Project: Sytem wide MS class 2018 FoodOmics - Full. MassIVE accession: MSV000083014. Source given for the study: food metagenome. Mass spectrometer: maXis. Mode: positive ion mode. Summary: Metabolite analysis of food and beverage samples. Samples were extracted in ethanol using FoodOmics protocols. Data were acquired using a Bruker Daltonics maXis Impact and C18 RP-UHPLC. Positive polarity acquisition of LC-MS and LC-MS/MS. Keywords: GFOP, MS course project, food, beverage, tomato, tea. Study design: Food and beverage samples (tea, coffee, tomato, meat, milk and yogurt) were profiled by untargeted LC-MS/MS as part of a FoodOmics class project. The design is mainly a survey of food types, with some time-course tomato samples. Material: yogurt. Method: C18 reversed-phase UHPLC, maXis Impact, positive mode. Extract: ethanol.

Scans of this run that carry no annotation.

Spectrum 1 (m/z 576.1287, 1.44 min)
• 105.0356, 10%
• 174.0217, 12%
• 192.0344, 26%
• 210.0440, 47%
• 218.0132, 23%
• 228.0540, 27%
• 236.0225, 42%
• 254.0343, 93%
• 255.0361, 9%
• 272.0450, 23%
• 296.0463, 7%
• 327.1022, 37%
• 345.1101, 25%
• 371.0909, 10%
• 397.0706, 43%
• 398.0775, 9%
• 415.0814, 100%
• 416.0836, 15%

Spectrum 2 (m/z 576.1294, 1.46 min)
• 105.0345, 13%
• 174.0238, 9%
• 192.0337, 25%
• 210.0435, 32%
• 218.0131, 22%
• 228.0550, 26%
• 236.0239, 62%
• 254.0333, 100%
• 255.0373, 9%
• 272.0443, 26%
• 327.1020, 28%
• 345.1128, 25%
• 353.0813, 9%
• 371.0919, 8%
• 397.0705, 42%
• 398.0777, 10%
• 415.0815, 69%
• 416.0842, 14%

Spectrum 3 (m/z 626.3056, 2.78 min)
• 393.9706, 3%
• 394.9749, 2%
• 413.9768, 2%
• 414.9765, 2%
• 416.9777, 2%
• 476.9926, 2%
• 477.9932, 3%
• 478.9905, 4%
• 540.0001, 2%
• 541.0071, 11%
• 542.0121, 2%
• 558.0038, 2%
• 559.0177, 4%
• 622.0298, 8%
• 623.0309, 100%
• 624.0359, 30%

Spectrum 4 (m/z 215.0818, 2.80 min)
• 170.0861, 4%
• 171.0661, 5%
• 197.0719, 13%
• 198.0785, 100%
• 199.0835, 11%

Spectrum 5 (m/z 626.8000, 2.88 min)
• 175.1178, 11%
• 226.0816, 7%
• 240.0974, 10%
• 241.0823, 11%
• 368.2341, 15%
• 369.1420, 10%
• 385.2562, 47%
• 386.2573, 9%
• 394.9654, 7%
• 483.1852, 13%
• 495.3048, 8%
• 513.3143, 10%
• 514.3229, 9%
• 541.0067, 12%
• 594.2168, 7%
• 623.0308, 43%
• 624.0331, 100%
• 625.0382, 10%

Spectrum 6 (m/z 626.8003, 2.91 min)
• 101.0724, 8%
• 183.1488, 6%
• 368.2286, 7%
• 369.1438, 8%
• 385.2552, 28%
• 386.2582, 7%
• 476.9999, 6%
• 477.9913, 6%
• 496.2917, 9%
• 513.3071, 9%
• 514.3063, 6%
• 541.0140, 8%
• 542.0162, 10%
• 560.0163, 9%
• 622.0264, 8%
• 623.0330, 48%
• 624.0323, 100%
• 625.0361, 13%

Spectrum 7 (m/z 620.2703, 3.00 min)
• 287.9442, 4%
• 289.9458, 5%
• 291.9409, 6%
• 331.9532, 10%
• 351.9604, 8%
• 393.9712, 22%
• 413.9753, 13%
• 415.9710, 16%
• 455.9894, 22%
• 457.9836, 7%
• 475.9914, 21%
• 476.9919, 4%
• 477.9913, 37%
• 494.0022, 4%
• 540.0057, 100%
• 541.0096, 11%
• 558.0187, 37%
• 559.0202, 4%

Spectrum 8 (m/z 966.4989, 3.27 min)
• 306.1440, 36%
• 336.1556, 62%
• 354.1665, 29%
• 405.2145, 48%
• 417.2151, 28%
• 435.2239, 67%
• 506.2605, 29%
• 518.2610, 30%
• 536.2719, 50%
• 688.3291, 32%
• 706.3418, 52%
• 777.3787, 41%
• 795.3915, 31%
• 882.4581, 35%
• 912.4656, 100%
• 913.4711, 56%
• 948.4879, 48%
• 966.4983, 46%

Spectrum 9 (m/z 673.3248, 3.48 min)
• 120.0811, 76%
• 129.1019, 21%
• 133.0613, 18%
• 136.0756, 100%
• 199.1080, 17%
• 207.1136, 96%
• 208.1163, 12%
• 227.1031, 16%
• 235.1080, 88%
• 236.1128, 16%
• 283.1422, 39%
• 311.1383, 12%
• 355.1978, 29%
• 382.1769, 38%
• 401.2111, 21%
• 442.2296, 13%
• 570.2878, 17%
• 669.3553, 19%

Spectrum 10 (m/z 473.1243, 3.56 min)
• 108.0430, 41%
• 122.0575, 10%
• 124.0382, 8%
• 136.0730, 17%
• 153.0395, 11%
• 156.0087, 29%
• 156.0735, 100%
• 216.1194, 25%
• 218.0185, 19%
• 227.1108, 13%
• 252.0807, 12%
• 286.0854, 29%
• 311.0743, 71%
• 312.0787, 11%
• 318.0597, 20%
• 353.0840, 37%
• 354.0846, 11%
• 473.1239, 77%

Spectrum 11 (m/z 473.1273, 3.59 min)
• 108.0443, 50%
• 124.0390, 16%
• 136.0747, 42%
• 153.0390, 11%
• 156.0085, 30%
• 156.0745, 100%
• 157.0800, 11%
• 203.0514, 12%
• 218.0197, 22%
• 227.1106, 28%
• 244.1373, 20%
• 252.0858, 13%
• 260.1101, 36%
• 286.0877, 27%
• 311.0779, 75%
• 318.0589, 17%
• 353.0882, 43%
• 473.1272, 75%

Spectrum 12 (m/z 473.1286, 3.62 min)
• 108.0441, 35%
• 110.0701, 11%
• 124.0381, 11%
• 129.1012, 9%
• 136.0742, 17%
• 145.0493, 9%
• 153.0392, 8%
• 156.0089, 26%
• 156.0753, 100%
• 218.0215, 17%
• 226.1148, 8%
• 252.0836, 8%
• 286.0881, 20%
• 311.0775, 30%
• 318.0617, 18%
• 353.0875, 51%
• 354.0914, 11%
• 473.1278, 74%

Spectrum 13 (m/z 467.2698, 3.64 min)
• 70.0666, 13%
• 86.0978, 30%
• 101.0695, 12%
• 110.0722, 24%
• 115.0861, 23%
• 129.1016, 88%
• 136.0745, 61%
• 157.1334, 49%
• 198.1239, 28%
• 202.0836, 10%
• 226.1166, 100%
• 227.1191, 12%
• 247.1059, 14%
• 248.1567, 16%
• 264.1322, 26%
• 283.1620, 10%
• 292.1269, 14%
• 389.1796, 37%

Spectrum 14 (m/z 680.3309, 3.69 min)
• 129.1031, 31%
• 136.0755, 100%
• 137.0762, 7%
• 209.1261, 6%
• 215.1372, 32%
• 227.1119, 8%
• 239.1184, 8%
• 239.1492, 17%
• 240.1313, 20%
• 244.1281, 6%
• 250.1147, 12%
• 257.1599, 16%
• 286.1774, 9%
• 292.1273, 17%
• 351.1652, 7%
• 367.2046, 7%
• 591.2830, 7%
• 630.2909, 8%

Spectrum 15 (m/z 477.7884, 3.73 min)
• 84.0464, 42%
• 86.0977, 52%
• 101.0704, 38%
• 132.1028, 34%
• 143.1171, 60%
• 171.1129, 26%
• 199.1207, 22%
• 242.1548, 78%
• 245.1842, 28%
• 256.1509, 60%
• 300.1842, 44%
• 310.1850, 26%
• 327.2145, 98%
• 355.7021, 24%
• 386.2462, 37%
• 397.2204, 35%
• 414.2434, 100%
• 415.2494, 29%

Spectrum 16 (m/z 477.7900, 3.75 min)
• 84.0468, 48%
• 86.0981, 94%
• 101.0726, 52%
• 132.1039, 38%
• 143.1178, 83%
• 171.1124, 26%
• 199.1202, 32%
• 227.1152, 33%
• 242.1562, 94%
• 245.1837, 38%
• 256.1552, 44%
• 310.1908, 33%
• 313.1976, 28%
• 327.2124, 100%
• 386.2492, 39%
• 412.2679, 41%
• 414.2468, 94%
• 415.2495, 27%

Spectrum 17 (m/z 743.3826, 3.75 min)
• 136.0764, 10%
• 143.1169, 10%
• 147.0762, 17%
• 173.1321, 8%
• 200.1029, 10%
• 201.0885, 7%
• 226.1180, 7%
• 227.1022, 8%
• 233.1282, 38%
• 244.1286, 100%
• 245.1326, 12%
• 261.1238, 9%
• 268.1662, 7%
• 354.2116, 9%
• 504.2460, 9%
• 524.3201, 9%
• 658.3215, 16%
• 658.8299, 18%

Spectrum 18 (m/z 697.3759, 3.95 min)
• 175.1193, 18%
• 201.1248, 54%
• 229.1175, 21%
• 387.2740, 14%
• 477.7914, 13%
• 478.2918, 15%
• 491.7862, 17%
• 500.3557, 12%
• 534.3304, 30%
• 534.8325, 18%
• 590.8763, 18%
• 591.3797, 14%
• 628.4167, 15%
• 640.3774, 10%
• 648.3903, 100%
• 648.8885, 97%
• 649.3895, 34%
• 697.3745, 68%

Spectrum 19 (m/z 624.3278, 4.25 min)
• 455.9873, 2%
• 475.9915, 2%
• 477.9895, 4%
• 540.0069, 10%
• 558.0172, 3%
• 622.0289, 100%

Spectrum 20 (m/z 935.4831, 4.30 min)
• 86.0981, 2%
• 87.1024, 1%
• 229.1593, 2%
• 465.1937, 1%
• 788.4113, 3%
• 789.4328, 2%
• 810.4160, 1%
• 917.4701, 2%
• 918.4761, 1%
• 935.4825, 100%

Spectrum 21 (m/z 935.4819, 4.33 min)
• 136.0775, 1%
• 447.1815, 1%
• 773.4316, 1%
• 788.4120, 2%
• 789.4240, 1%
• 845.4620, 1%
• 917.4730, 3%
• 918.4683, 2%
• 935.4830, 100%

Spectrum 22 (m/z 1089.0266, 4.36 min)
• 183.1491, 24%
• 211.1438, 28%
• 230.1386, 35%
• 318.1814, 18%
• 415.2333, 100%
• 416.2379, 27%
• 1046.5042, 35%
• 1047.0024, 36%
• 1047.5156, 18%
• 1061.5110, 90%
• 1062.0111, 75%
• 1062.5093, 73%
• 1063.0153, 39%
• 1070.5171, 31%
• 1071.0161, 20%
• 1079.5211, 24%
• 1080.0248, 24%
• 1089.0305, 49%

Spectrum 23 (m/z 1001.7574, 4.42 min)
• 86.0983, 39%
• 120.0822, 48%
• 129.1029, 57%
• 136.0774, 74%
• 187.1082, 90%
• 229.0923, 35%
• 233.1283, 91%
• 243.1094, 40%
• 261.1231, 100%
• 315.2030, 47%
• 357.1517, 52%
• 424.1862, 67%
• 495.2255, 75%
• 535.2714, 98%
• 535.7722, 50%
• 623.3129, 72%
• 809.4156, 65%
• 884.4339, 38%

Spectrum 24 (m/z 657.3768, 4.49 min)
• 86.0982, 75%
• 183.1498, 73%
• 211.1445, 54%
• 231.1711, 100%
• 395.2053, 86%
• 395.7085, 73%
• 396.2112, 46%
• 410.2128, 89%
• 419.2169, 82%
• 419.7168, 60%
• 443.7315, 67%
• 458.7353, 67%
• 459.2392, 38%
• 500.2722, 64%
• 500.7742, 51%
• 515.2806, 59%
• 524.2905, 46%
• 571.8212, 41%

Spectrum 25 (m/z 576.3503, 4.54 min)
• 70.0668, 16%
• 86.0978, 32%
• 155.0828, 33%
• 183.1496, 45%
• 211.1455, 17%
• 231.1681, 27%
• 342.2020, 37%
• 342.7046, 14%
• 356.2024, 22%
• 390.7292, 64%
• 391.2298, 24%
• 404.7270, 100%
• 405.2279, 45%
• 410.2509, 19%
• 447.2724, 28%
• 447.7710, 14%
• 461.2675, 13%
• 467.2740, 22%

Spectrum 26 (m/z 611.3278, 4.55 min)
• 70.0675, 14%
• 136.0748, 18%
• 169.1330, 25%
• 229.1552, 100%
• 230.1607, 21%
• 259.1062, 16%
• 276.0994, 11%
• 280.1170, 12%
• 307.1349, 13%
• 342.1457, 16%
• 370.1422, 10%
• 372.1573, 15%
• 393.2226, 15%
• 400.1551, 14%
• 499.1857, 21%
• 511.1818, 13%
• 529.1920, 19%
• 547.2081, 14%

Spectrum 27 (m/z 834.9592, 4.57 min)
• 136.0758, 100%
• 169.1348, 19%
• 181.0971, 70%
• 197.1297, 27%
• 229.1554, 88%
• 258.1077, 16%
• 275.1022, 18%
• 280.1682, 11%
• 292.1297, 89%
• 293.1346, 16%
• 338.1341, 14%
• 393.2454, 10%
• 421.1716, 43%
• 422.1751, 21%
• 624.8787, 30%
• 625.3775, 17%
• 686.4050, 14%
• 834.9589, 39%

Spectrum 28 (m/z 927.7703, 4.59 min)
• 159.0920, 11%
• 183.1493, 55%
• 188.0713, 48%
• 205.0976, 27%
• 211.1444, 46%
• 212.1030, 23%
• 318.1816, 22%
• 415.2343, 100%
• 416.2382, 27%
• 534.2177, 8%
• 605.2578, 9%
• 690.3462, 7%
• 713.2761, 11%
• 718.3387, 16%
• 796.3485, 8%
• 826.3604, 14%
• 844.3699, 8%
• 880.3893, 8%

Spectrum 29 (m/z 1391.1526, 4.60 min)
• 211.1438, 21%
• 415.2332, 100%
• 416.2382, 22%
• 546.2747, 17%
• 713.2791, 15%
• 718.3399, 29%
• 796.3523, 13%
• 826.3619, 24%
• 827.3615, 12%
• 1349.1282, 17%
• 1363.6285, 27%
• 1364.1355, 30%
• 1364.6407, 28%
• 1365.1353, 21%
• 1381.6383, 12%
• 1382.1521, 16%
• 1382.6423, 13%
• 1391.1544, 63%

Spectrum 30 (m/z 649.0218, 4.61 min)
• 70.0675, 17%
• 196.1319, 19%
• 216.1257, 14%
• 229.1561, 100%
• 230.1387, 22%
• 258.1102, 15%
• 327.1688, 20%
• 339.1672, 13%
• 355.1637, 24%
• 357.1816, 24%
• 367.1609, 15%
• 375.1911, 10%
• 385.1772, 23%
• 483.2250, 14%
• 513.2330, 22%
• 612.2653, 32%
• 624.2664, 11%
• 642.2738, 25%

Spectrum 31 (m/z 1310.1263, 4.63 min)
• 183.1495, 10%
• 211.1428, 15%
• 403.1994, 7%
• 415.2337, 66%
• 416.2369, 11%
• 534.2182, 13%
• 546.2779, 12%
• 587.2437, 8%
• 605.2550, 25%
• 606.2580, 9%
• 647.3072, 9%
• 690.3442, 17%
• 691.3405, 7%
• 718.3387, 51%
• 719.3398, 16%
• 929.4310, 9%
• 1102.5115, 7%
• 1310.1238, 100%

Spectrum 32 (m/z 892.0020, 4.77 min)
• 136.0766, 76%
• 169.1339, 28%
• 181.0972, 46%
• 183.1499, 16%
• 197.1285, 21%
• 211.1434, 22%
• 258.1075, 14%
• 275.1026, 21%
• 292.1289, 100%
• 293.1326, 19%
• 342.2392, 43%
• 421.1721, 75%
• 422.1772, 17%
• 681.4190, 26%
• 681.9246, 23%
• 682.4225, 14%
• 730.3765, 19%
• 892.0017, 77%

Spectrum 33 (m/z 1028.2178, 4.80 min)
• 342.2393, 64%
• 355.1657, 35%
• 357.1811, 44%
• 367.1648, 38%
• 385.1752, 54%
• 483.2236, 29%
• 513.2344, 42%
• 612.2656, 47%
• 642.2765, 81%
• 643.2772, 26%
• 681.4171, 29%
• 681.9202, 26%
• 987.0463, 38%
• 987.5454, 41%
• 1002.0526, 87%
• 1002.5526, 100%
• 1003.0557, 61%
• 1003.5591, 29%

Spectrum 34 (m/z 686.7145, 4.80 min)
• 132.1017, 36%
• 169.1351, 39%
• 183.1496, 91%
• 211.1445, 61%
• 230.1373, 44%
• 327.1704, 85%
• 342.2401, 61%
• 355.1632, 80%
• 357.1802, 93%
• 358.1833, 36%
• 367.1650, 57%
• 385.1772, 71%
• 483.2244, 39%
• 513.2330, 70%
• 612.2671, 81%
• 642.2770, 100%
• 654.3699, 36%
• 683.3987, 39%

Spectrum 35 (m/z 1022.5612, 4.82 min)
• 370.1397, 30%
• 400.1517, 32%
• 441.3068, 40%
• 499.1826, 40%
• 511.1823, 21%
• 529.1929, 63%
• 530.1956, 20%
• 730.9528, 20%
• 980.0391, 31%
• 980.5390, 33%
• 981.0413, 22%
• 995.0447, 79%
• 995.5453, 100%
• 996.0468, 65%
• 996.5509, 28%
• 1013.0552, 24%
• 1013.5590, 27%
• 1022.5621, 32%

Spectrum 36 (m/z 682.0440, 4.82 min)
• 86.0979, 62%
• 136.0743, 32%
• 169.1338, 28%
• 183.1497, 37%
• 211.1442, 33%
• 231.1711, 100%
• 259.1085, 43%
• 276.0992, 33%
• 280.1173, 48%
• 289.1186, 47%
• 342.1443, 34%
• 370.1407, 71%
• 372.1562, 48%
• 382.1404, 37%
• 400.1499, 68%
• 499.1819, 68%
• 511.1790, 29%
• 529.1928, 68%

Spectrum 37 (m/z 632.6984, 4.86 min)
• 70.0673, 13%
• 86.0979, 16%
• 132.1036, 13%
• 136.0757, 100%
• 169.1350, 27%
• 181.0974, 25%
• 183.1502, 21%
• 197.1290, 19%
• 211.1445, 16%
• 230.1125, 14%
• 249.1604, 40%
• 258.1116, 26%
• 277.1529, 17%
• 292.1323, 24%
• 342.2371, 15%
• 405.2157, 21%
• 421.1732, 12%
• 534.2556, 16%

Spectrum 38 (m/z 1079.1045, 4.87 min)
• 355.1655, 27%
• 357.1817, 41%
• 367.1664, 42%
• 385.1770, 48%
• 441.3066, 56%
• 513.2335, 37%
• 612.2670, 46%
• 642.2782, 71%
• 643.2781, 28%
• 730.9504, 26%
• 1036.5817, 31%
• 1037.0853, 32%
• 1051.5869, 86%
• 1052.0898, 100%
• 1052.5906, 67%
• 1053.0914, 33%
• 1070.0985, 37%
• 1079.1050, 34%

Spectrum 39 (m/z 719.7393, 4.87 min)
• 86.0979, 47%
• 169.1332, 31%
• 183.1501, 37%
• 196.1336, 29%
• 230.1396, 49%
• 231.1709, 100%
• 327.1702, 58%
• 355.1647, 52%
• 357.1815, 89%
• 367.1660, 56%
• 375.1915, 29%
• 385.1775, 71%
• 483.2231, 40%
• 513.2336, 50%
• 612.2657, 54%
• 624.2665, 27%
• 642.2768, 77%
• 711.3914, 39%

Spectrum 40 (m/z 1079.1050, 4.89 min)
• 230.1388, 30%
• 327.1714, 44%
• 355.1658, 42%
• 357.1819, 70%
• 367.1659, 54%
• 385.1766, 72%
• 441.3069, 74%
• 483.2264, 41%
• 513.2351, 57%
• 612.2677, 70%
• 624.2681, 33%
• 642.2771, 100%
• 643.2800, 36%
• 1037.0833, 33%
• 1051.5876, 74%
• 1052.0884, 93%
• 1052.5897, 65%
• 1053.0900, 32%

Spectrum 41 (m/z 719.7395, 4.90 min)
• 86.0981, 53%
• 183.1496, 36%
• 194.1174, 28%
• 196.1338, 32%
• 230.1392, 44%
• 231.1704, 82%
• 327.1707, 54%
• 355.1644, 46%
• 357.1818, 100%
• 367.1641, 56%
• 375.1925, 26%
• 385.1774, 56%
• 483.2238, 28%
• 495.2229, 29%
• 513.2360, 38%
• 612.2668, 39%
• 642.2764, 49%
• 711.3914, 25%

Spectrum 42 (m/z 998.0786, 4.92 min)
• 101.0722, 15%
• 136.0760, 22%
• 211.1440, 14%
• 249.1603, 30%
• 258.1081, 39%
• 277.1553, 22%
• 292.1285, 17%
• 405.2139, 56%
• 406.2166, 14%
• 441.3075, 27%
• 534.2559, 51%
• 535.2573, 15%
• 730.9525, 16%
• 731.4559, 14%
• 843.4606, 16%
• 882.4939, 14%
• 882.9984, 15%
• 998.0789, 100%

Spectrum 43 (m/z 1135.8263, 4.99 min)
• 120.0822, 35%
• 136.0769, 100%
• 211.1426, 36%
• 226.1184, 40%
• 292.1306, 53%
• 307.2011, 35%
• 389.1835, 37%
• 405.2123, 43%
• 428.2136, 45%
• 536.2341, 51%
• 649.3199, 54%
• 755.3590, 44%
• 826.4550, 55%
• 864.4528, 35%
• 921.4897, 34%
• 1108.1257, 41%
• 1108.6312, 40%
• 1131.5723, 36%

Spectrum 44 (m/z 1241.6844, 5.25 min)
• 441.3081, 94%
• 649.3234, 82%
• 722.8588, 61%
• 730.9532, 89%
• 731.4562, 73%
• 734.3749, 78%
• 807.9077, 63%
• 808.4080, 62%
• 864.4512, 79%
• 864.9521, 79%
• 920.9932, 70%
• 921.4945, 63%
• 1131.0691, 64%
• 1131.5747, 92%
• 1132.0774, 63%
• 1151.6945, 100%
• 1152.7003, 60%
• 1241.6841, 69%

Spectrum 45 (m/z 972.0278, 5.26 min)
• 86.0981, 43%
• 120.0816, 100%
• 136.0771, 78%
• 169.1333, 48%
• 183.1505, 39%
• 197.1288, 36%
• 211.1437, 40%
• 217.1351, 33%
• 226.1208, 39%
• 231.1714, 30%
• 245.1297, 24%
• 251.1381, 25%
• 258.1078, 24%
• 269.1501, 26%
• 292.1284, 26%
• 296.1608, 26%
• 526.2687, 25%
• 583.3218, 30%

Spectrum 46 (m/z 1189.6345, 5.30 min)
• 120.0820, 100%
• 136.0770, 73%
• 169.1352, 75%
• 173.1285, 46%
• 183.1510, 46%
• 197.1308, 53%
• 217.1339, 92%
• 231.1717, 59%
• 245.1291, 56%
• 296.1614, 59%
• 323.1717, 44%
• 395.2284, 47%
• 410.2031, 48%
• 441.3068, 53%
• 526.2713, 46%
• 673.3333, 47%
• 840.4811, 52%
• 1151.6932, 51%

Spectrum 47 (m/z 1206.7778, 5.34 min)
• 120.0819, 82%
• 136.0766, 79%
• 169.1342, 79%
• 197.1287, 58%
• 211.1458, 66%
• 217.1342, 100%
• 231.1711, 85%
• 245.1287, 50%
• 395.2303, 50%
• 421.1704, 51%
• 441.3077, 53%
• 615.8765, 59%
• 673.3369, 49%
• 730.9545, 77%
• 731.4561, 60%
• 1094.6731, 50%
• 1151.6953, 96%
• 1152.6973, 62%

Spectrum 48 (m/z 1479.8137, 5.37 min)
• 211.1444, 34%
• 217.1349, 33%
• 226.1558, 32%
• 231.1709, 43%
• 328.1655, 32%
• 441.3080, 73%
• 615.8724, 31%
• 730.9553, 98%
• 731.4548, 78%
• 731.9554, 38%
• 1094.6742, 52%
• 1151.6951, 100%
• 1152.6986, 70%
• 1451.7958, 33%
• 1452.3008, 41%
• 1452.8019, 36%
• 1460.8997, 63%
• 1461.9070, 55%

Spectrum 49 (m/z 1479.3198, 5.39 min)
• 169.1330, 28%
• 217.1339, 39%
• 226.1550, 28%
• 231.1705, 35%
• 245.1293, 25%
• 441.3080, 76%
• 475.2186, 25%
• 526.2701, 25%
• 615.8705, 28%
• 730.9542, 100%
• 731.4562, 68%
• 731.9572, 41%
• 1094.6724, 41%
• 1095.6791, 24%
• 1151.6925, 79%
• 1152.6976, 57%
• 1460.9036, 73%
• 1461.9023, 58%

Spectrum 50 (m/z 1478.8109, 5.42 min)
• 197.1289, 35%
• 211.1435, 23%
• 217.1336, 33%
• 231.1713, 36%
• 245.1291, 27%
• 326.1712, 21%
• 328.1669, 27%
• 441.3085, 61%
• 730.9539, 100%
• 731.4546, 57%
• 731.9545, 30%
• 1094.6665, 42%
• 1095.6755, 27%
• 1151.6938, 66%
• 1152.6934, 44%
• 1264.7900, 22%
• 1460.8964, 55%
• 1461.9058, 44%

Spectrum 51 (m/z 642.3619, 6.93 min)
• 122.0610, 10%
• 140.0704, 8%
• 152.0705, 14%
• 170.0802, 6%
• 188.0919, 38%
• 206.1031, 11%
• 220.0370, 7%
• 276.0657, 3%
• 294.0733, 7%
• 339.2897, 100%
• 340.2932, 23%
• 341.2981, 3%
• 540.3110, 12%
• 541.3110, 3%
• 558.3210, 27%
• 559.3211, 11%
• 588.3287, 5%
• 606.3424, 6%

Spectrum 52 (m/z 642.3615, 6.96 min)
• 122.0620, 8%
• 140.0726, 10%
• 152.0718, 11%
• 170.0815, 5%
• 188.0916, 39%
• 189.0977, 6%
• 206.1040, 6%
• 220.0369, 6%
• 276.0679, 2%
• 294.0738, 6%
• 339.2892, 100%
• 340.2924, 23%
• 341.3036, 3%
• 540.3036, 11%
• 541.3087, 4%
• 558.3194, 33%
• 559.3253, 13%
• 606.3358, 4%

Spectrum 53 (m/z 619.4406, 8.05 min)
• 289.9410, 6%
• 291.9369, 5%
• 331.9587, 5%
• 333.9492, 4%
• 349.9644, 4%
• 351.9541, 10%
• 353.9507, 5%
• 393.9703, 14%
• 413.9742, 13%
• 415.9738, 12%
• 455.9845, 14%
• 457.9835, 5%
• 475.9919, 14%
• 477.9879, 32%
• 540.0056, 76%
• 541.0020, 6%
• 558.0153, 26%
• 619.4391, 100%

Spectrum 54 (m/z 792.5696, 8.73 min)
• 95.0876, 4%
• 146.9791, 3%
• 184.0736, 16%
• 185.0787, 5%
• 247.2426, 3%
• 265.2525, 4%
• 267.2603, 4%
• 339.2896, 4%
• 341.3034, 6%
• 352.2863, 9%
• 354.2957, 3%
• 604.5331, 4%
• 605.5496, 100%
• 606.5524, 44%
• 607.5538, 6%

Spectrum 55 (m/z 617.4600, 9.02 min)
• 309.9532, 5%
• 349.9676, 5%
• 353.9567, 5%
• 393.9670, 14%
• 413.9781, 9%
• 415.9698, 8%
• 455.9914, 6%
• 475.9920, 7%
• 477.9912, 17%
• 540.0005, 37%
• 558.0219, 14%
• 617.4597, 100%

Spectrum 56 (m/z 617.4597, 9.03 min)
• 289.9418, 10%
• 291.9380, 15%
• 331.9570, 9%
• 393.9702, 20%
• 413.9818, 15%
• 415.9682, 17%
• 455.9930, 13%
• 475.9926, 24%
• 477.9923, 38%
• 540.0070, 100%
• 558.0098, 28%
• 617.4621, 95%

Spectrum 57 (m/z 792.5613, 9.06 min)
• 95.0871, 4%
• 97.1034, 3%
• 109.1017, 3%
• 155.0129, 2%
• 184.0735, 15%
• 185.0769, 3%
• 186.0758, 4%
• 265.2568, 5%
• 267.2694, 5%
• 339.2936, 6%
• 341.3060, 11%
• 352.2836, 7%
• 603.5394, 4%
• 604.5408, 4%
• 605.5504, 100%
• 606.5557, 48%
• 607.5558, 10%
• 789.5994, 2%

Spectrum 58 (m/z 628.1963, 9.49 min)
• 223.0640, 46%
• 225.0418, 29%
• 226.0419, 7%
• 281.0488, 16%
• 285.0090, 46%
• 286.0113, 7%
• 287.0078, 8%
• 297.0821, 7%
• 299.0605, 47%
• 300.0641, 12%
• 301.0569, 12%
• 355.0698, 100%
• 356.0705, 28%
• 357.0665, 16%
• 359.0286, 26%
• 371.1013, 25%
• 372.1017, 8%
• 429.0923, 11%

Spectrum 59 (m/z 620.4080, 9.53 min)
• 135.0045, 5%
• 290.9305, 5%
• 329.9596, 5%
• 331.9542, 12%
• 365.1043, 5%
• 393.9698, 16%
• 413.9745, 11%
• 415.9724, 8%
• 455.9892, 15%
• 457.9781, 6%
• 475.9945, 19%
• 477.9896, 32%
• 478.9867, 5%
• 540.0062, 100%
• 541.0051, 10%
• 558.0162, 34%
• 559.0183, 8%
• 620.4152, 24%

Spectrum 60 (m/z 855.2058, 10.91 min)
• 356.0689, 3%
• 360.0254, 3%
• 361.0322, 4%
• 855.2081, 100%

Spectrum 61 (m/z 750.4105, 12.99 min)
• 135.0035, 7%
• 195.9726, 4%
• 295.9004, 7%
• 317.8755, 6%
• 368.9520, 7%
• 709.3853, 100%
• 710.3860, 46%
• 711.3774, 61%
• 712.3870, 18%
